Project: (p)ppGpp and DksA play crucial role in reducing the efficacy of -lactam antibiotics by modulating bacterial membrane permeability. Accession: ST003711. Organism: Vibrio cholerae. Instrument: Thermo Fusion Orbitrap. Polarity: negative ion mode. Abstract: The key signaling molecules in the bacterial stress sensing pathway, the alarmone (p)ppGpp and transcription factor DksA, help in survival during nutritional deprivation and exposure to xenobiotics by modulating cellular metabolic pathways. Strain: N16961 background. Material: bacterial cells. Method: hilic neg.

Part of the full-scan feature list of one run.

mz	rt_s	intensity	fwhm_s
358.199	324	4.7e3	21
958.519	326	4.9e4	30
242.052	326	3.5e4	19
101.061	326	3.4e4	25
412.862	326	5.8e3	11
415.220	326	5.8e3	14
144.979	326	5.7e3	27
170.911	326	5.7e3	41
346.928	326	5.5e3	9
258.982	326	5.4e3	12
183.103	326	5.2e3	48
260.980	326	4.9e3	12
208.876	326	4.8e3	11
156.067	326	4.6e3	16
322.802	326	4.6e3	16
129.019	328	3.8e4	16
924.486	328	1.5e4	16
296.135	328	1.1e4	14
280.812	328	1.0e4	28
337.055	328	9.0e3	16
532.262	328	8.6e3	9
187.109	328	8.5e3	11
500.658	328	8.4e3	21
306.853	328	7.5e3	30
431.215	328	6.9e3	9
230.923	328	6.9e3	30
198.075	328	5.7e3	12
216.908	328	5.6e3	37
288.966	328	5.4e3	9
977.496	328	4.8e3	14
966.515	328	4.7e3	18
146.082	330	3.5e4	16
225.062	330	2.7e4	14
237.092	330	2.0e4	7
359.120	330	1.6e4	12
240.952	330	1.0e4	44
304.856	330	7.4e3	37
103.040	330	7.2e3	124
477.173	330	6.7e3	7
380.787	330	6.0e3	16
